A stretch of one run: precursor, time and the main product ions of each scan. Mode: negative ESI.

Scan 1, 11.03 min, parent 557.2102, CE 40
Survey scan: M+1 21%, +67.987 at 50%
[
78.9581(0.19)
112.9845(0.09)
148.9558(0.25)
152.9944(0.29)
167.0111(0.07)
216.9434(0.08)
217.7540(0.80)
224.9442(0.05)
253.2169(1.00)
254.2210(0.07)
268.2357(0.08)
284.9315(0.14)
421.2353(0.43)
489.2263(0.22)
]

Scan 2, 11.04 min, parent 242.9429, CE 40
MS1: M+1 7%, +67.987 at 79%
[
74.0603(0.02)
76.9916(0.01)
102.0193(0.01)
118.8331(0.01)
118.9648(0.17)
130.9422(0.02)
146.9601(0.72)
160.9757(0.04)
174.9551(1.00)
201.1523(0.02)
202.9926(0.02)
219.2420(0.11)
]

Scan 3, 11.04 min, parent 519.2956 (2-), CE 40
[
78.9578(0.23)
110.9747(0.06)
110.9840(0.04)
152.9947(0.32)
167.0105(0.07)
218.2101(0.05)
218.2373(0.10)
253.2184(0.04)
254.2218(0.05)
267.2326(1.00)
268.2353(0.07)
281.2484(0.23)
282.2518(0.18)
283.2543(0.31)
394.1834(0.04)
451.2723(0.44)
519.2997(0.19)
771.3650(0.15)
]

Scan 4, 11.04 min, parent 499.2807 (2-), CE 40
[
78.9576(0.26)
130.9825(0.07)
152.9948(0.59)
158.9772(0.24)
226.9639(0.08)
227.2008(1.00)
227.2249(0.07)
228.2042(0.09)
267.2324(0.87)
268.2367(0.13)
294.9535(0.06)
303.4357(0.06)
303.4685(0.05)
499.2782(0.26)
577.3315(0.08)
693.8419(0.05)
731.3350(0.11)
771.3608(0.10)
]

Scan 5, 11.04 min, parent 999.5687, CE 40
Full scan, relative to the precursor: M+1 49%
[
76.9835(0.03)
77.8767(0.03)
78.9577(0.92)
96.9682(0.07)
112.9842(0.06)
152.9946(1.00)
191.7995(0.04)
214.1805(0.03)
227.2010(0.39)
267.2323(0.43)
320.2643(0.04)
473.2809(0.08)
694.9274(0.04)
967.5445(0.46)
968.5467(0.06)
]

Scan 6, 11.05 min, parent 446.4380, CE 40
[
53.0693(0.05)
112.9011(0.05)
146.9602(0.50)
146.9724(0.08)
174.9551(1.00)
242.9430(0.41)
285.1648(0.05)
326.0599(0.06)
385.0709(0.05)
]

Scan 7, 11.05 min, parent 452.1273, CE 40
[
78.9577(0.11)
80.9619(0.01)
110.9840(0.03)
112.9843(1.00)
113.0079(0.02)
152.9953(0.02)
167.0108(0.02)
180.9723(0.16)
227.2010(0.06)
248.9597(0.37)
253.2173(0.02)
254.2208(0.02)
255.2324(0.25)
281.2476(0.10)
282.2513(0.22)
283.2546(0.22)
284.2574(0.11)
316.9473(0.05)
]

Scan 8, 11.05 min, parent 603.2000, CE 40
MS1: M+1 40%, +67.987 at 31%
[
78.9577(0.20)
99.9246(0.04)
100.9323(0.24)
115.9194(1.00)
116.9277(0.08)
130.9431(0.72)
152.9950(0.18)
250.9412(0.07)
267.2322(0.32)
281.8854(0.05)
312.8692(0.04)
473.2845(0.07)
]

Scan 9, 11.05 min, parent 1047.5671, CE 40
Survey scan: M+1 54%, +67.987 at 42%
[
78.9577(0.58)
96.9685(0.06)
112.9848(0.11)
152.9947(1.00)
196.0378(0.04)
248.9602(0.04)
253.2169(0.03)
267.2326(0.84)
267.2650(0.04)
268.2366(0.06)
281.2496(0.02)
289.7849(0.02)
384.9280(0.02)
503.2406(0.02)
560.2990(0.07)
639.2200(0.04)
694.2068(0.03)
1047.5676(0.44)
]

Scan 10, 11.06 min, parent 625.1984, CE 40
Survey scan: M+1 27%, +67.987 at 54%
[
78.9578(0.39)
110.9734(0.13)
112.9843(0.15)
130.8868(0.12)
148.9556(0.51)
152.9953(0.38)
199.2530(0.12)
224.8242(0.30)
253.2175(1.00)
267.7779(0.13)
352.9184(0.24)
421.2383(0.41)
456.4238(0.13)
489.2257(0.23)
]

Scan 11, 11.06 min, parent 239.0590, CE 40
[
74.9895(0.09)
91.0208(0.09)
102.9555(0.82)
112.9845(0.06)
149.0076(0.02)
170.9429(0.02)
209.7580(0.02)
220.1679(0.08)
220.1936(0.03)
223.0276(1.00)
224.0285(0.06)
]

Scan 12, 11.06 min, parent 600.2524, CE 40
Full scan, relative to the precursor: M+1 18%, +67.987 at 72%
[
70.8896(0.05)
78.9578(0.20)
104.8508(0.06)
105.0482(0.06)
152.9944(0.15)
196.0377(0.06)
217.9955(0.56)
218.0233(0.09)
229.0451(0.06)
267.2324(1.00)
267.2613(0.10)
279.2316(0.15)
464.2770(0.55)
465.2838(0.06)
532.2662(0.17)
]

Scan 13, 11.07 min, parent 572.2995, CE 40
[
78.9577(0.46)
96.9687(0.07)
110.9840(0.06)
141.0893(0.04)
152.9945(0.40)
167.0095(0.06)
217.7452(0.04)
217.8220(0.17)
217.8616(0.11)
224.8226(0.07)
267.2324(1.00)
268.2360(0.89)
435.2534(0.13)
436.2558(0.53)
504.2417(0.25)
504.7190(0.04)
572.3032(0.24)
]

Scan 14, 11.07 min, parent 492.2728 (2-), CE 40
[
78.9577(0.20)
140.0105(0.03)
152.9947(0.41)
196.0376(0.06)
220.1168(0.06)
227.2010(0.86)
228.2040(0.06)
255.2321(0.03)
256.2355(0.07)
267.2326(1.00)
268.2355(0.06)
295.2639(0.38)
424.2477(0.22)
492.2654(0.39)
563.3102(0.04)
603.3439(0.03)
717.3141(0.07)
757.3492(0.06)
]

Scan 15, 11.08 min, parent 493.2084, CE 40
[
78.9577(0.35)
110.9832(0.04)
140.0117(0.03)
152.9948(0.50)
167.0107(0.05)
196.0363(0.04)
214.8187(0.03)
218.2573(0.12)
227.2011(0.61)
228.2041(0.39)
267.2325(1.00)
268.2357(0.42)
295.2650(0.06)
296.2688(0.17)
300.0496(0.03)
425.2546(0.08)
435.2512(0.13)
493.2108(0.15)
]

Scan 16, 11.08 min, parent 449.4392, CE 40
[
78.9577(0.12)
110.9839(0.07)
152.9945(0.04)
167.0104(0.10)
185.0210(0.03)
218.9853(0.02)
281.2485(1.00)
282.2513(0.06)
]

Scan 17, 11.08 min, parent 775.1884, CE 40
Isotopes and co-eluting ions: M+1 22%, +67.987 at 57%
[
78.9576(0.15)
112.9843(0.56)
129.8973(0.10)
167.0107(0.10)
174.0912(0.08)
217.1023(0.10)
217.9110(1.00)
241.0041(0.08)
267.2329(0.95)
435.2513(0.15)
503.2377(0.42)
]

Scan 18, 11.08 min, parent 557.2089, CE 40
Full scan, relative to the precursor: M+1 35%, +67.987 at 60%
[
78.9579(0.27)
110.9841(0.10)
120.9615(0.09)
148.9558(0.26)
152.9949(0.37)
216.9416(0.12)
253.2169(1.00)
267.2321(0.17)
268.2362(0.14)
284.9330(0.18)
352.9185(0.18)
358.2394(0.10)
421.2340(0.54)
489.2250(0.29)
]

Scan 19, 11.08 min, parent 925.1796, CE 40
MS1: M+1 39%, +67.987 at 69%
[
78.9577(0.15)
110.9839(0.10)
112.9843(0.97)
152.9936(0.07)
167.0102(0.12)
180.9724(0.12)
215.0926(0.06)
248.9596(0.29)
281.2480(1.00)
316.9467(0.14)
446.9303(0.12)
449.2693(0.17)
517.2546(0.36)
547.2325(0.07)
607.2196(0.07)
653.2298(0.12)
778.0681(0.07)
836.9022(0.06)
]

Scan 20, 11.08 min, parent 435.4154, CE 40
[
78.9577(0.07)
110.9839(0.06)
167.0104(0.07)
185.0210(0.03)
267.1624(0.01)
267.2330(1.00)
268.2360(0.06)
]

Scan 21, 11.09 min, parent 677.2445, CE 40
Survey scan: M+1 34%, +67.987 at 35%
[
78.9576(0.12)
112.9840(0.07)
152.9948(0.07)
205.1586(0.16)
217.9388(0.31)
217.9659(0.15)
403.8639(0.04)
433.4805(0.04)
454.0780(0.04)
473.2815(1.00)
474.2862(0.08)
541.2703(0.16)
647.6272(0.04)
]

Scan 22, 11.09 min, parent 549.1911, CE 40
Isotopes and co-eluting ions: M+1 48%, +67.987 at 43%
[
78.9577(1.00)
110.9839(0.16)
115.9193(0.12)
116.9274(0.10)
152.9946(0.32)
167.0108(0.24)
178.8837(0.11)
179.8903(0.15)
193.9070(0.12)
194.9136(0.07)
196.8937(0.21)
217.9051(0.61)
217.9319(0.27)
267.2313(0.17)
281.2459(0.08)
505.2010(0.41)
549.1894(0.69)
]

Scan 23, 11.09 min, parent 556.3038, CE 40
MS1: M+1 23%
[
51.9078(0.05)
68.8863(0.05)
78.9577(0.27)
127.9173(0.05)
148.9557(0.13)
152.9940(0.26)
219.2608(0.40)
253.2167(0.20)
267.2326(1.00)
421.2365(0.10)
556.3054(0.50)
]

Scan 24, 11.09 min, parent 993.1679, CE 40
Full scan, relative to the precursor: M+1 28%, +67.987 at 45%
[
78.9577(0.26)
112.9843(1.00)
152.9942(0.11)
167.0105(0.18)
180.9727(0.15)
224.8146(0.09)
248.9595(0.32)
253.2165(0.08)
281.2476(0.98)
282.2535(0.09)
316.9474(0.22)
446.9254(0.16)
449.2666(0.16)
514.9148(0.11)
517.2581(0.26)
585.2418(0.12)
592.2994(0.09)
653.2265(0.19)
]

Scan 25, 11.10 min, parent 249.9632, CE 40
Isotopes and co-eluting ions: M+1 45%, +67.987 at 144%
[
60.8895(0.05)
79.9561(0.09)
112.9842(1.00)
113.9877(0.94)
221.2108(0.08)
221.2500(0.10)
]

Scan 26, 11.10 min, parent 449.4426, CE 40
[
78.9577(0.12)
110.9839(0.08)
152.9946(0.05)
167.0104(0.09)
185.0212(0.02)
217.7983(0.03)
281.2484(1.00)
282.2515(0.06)
]

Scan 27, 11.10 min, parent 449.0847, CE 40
[
78.9577(0.11)
110.9839(0.07)
152.9947(0.04)
167.0102(0.09)
185.0210(0.03)
218.1904(0.03)
281.1556(0.01)
281.2483(1.00)
281.3216(0.01)
282.2520(0.02)
]

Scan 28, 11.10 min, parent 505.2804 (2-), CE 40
[
78.9579(0.16)
152.9947(0.37)
164.9268(0.10)
167.0104(0.04)
217.6633(0.38)
253.2170(0.67)
253.2448(0.05)
267.2326(1.00)
268.2361(0.27)
269.2388(0.36)
300.9052(0.05)
303.4434(0.05)
437.2583(0.38)
505.2859(0.18)
589.3235(0.05)
603.3470(0.04)
743.3367(0.06)
757.3448(0.07)
]

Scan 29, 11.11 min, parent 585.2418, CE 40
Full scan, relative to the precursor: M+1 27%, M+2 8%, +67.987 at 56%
[
78.9578(0.13)
110.9840(0.08)
112.9843(0.06)
152.9949(0.05)
167.0104(0.13)
185.0212(0.03)
281.2484(1.00)
282.2516(0.04)
449.2671(0.67)
450.2686(0.03)
471.2505(0.01)
517.2538(0.26)
518.2606(0.02)
]

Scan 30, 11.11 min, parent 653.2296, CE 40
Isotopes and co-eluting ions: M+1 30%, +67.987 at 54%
[
78.9577(0.11)
110.9840(0.08)
112.9843(0.17)
167.0101(0.14)
185.0211(0.04)
234.9982(0.02)
281.2106(0.02)
281.2482(1.00)
282.2505(0.04)
349.2361(0.03)
449.2666(0.54)
450.2699(0.04)
471.2458(0.02)
517.2532(0.24)
518.2538(0.02)
575.4222(0.01)
585.2386(0.02)
586.3173(0.01)
]

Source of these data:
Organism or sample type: Edwardsiella tarda
Mass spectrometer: Agilent 6470A
Sample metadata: medium: M9 minimal medium; time: 5 h; treatment: control (no arginine); strain: ATCC 15947; material: Bacterial cells; sample source: Wild-type
Dataset: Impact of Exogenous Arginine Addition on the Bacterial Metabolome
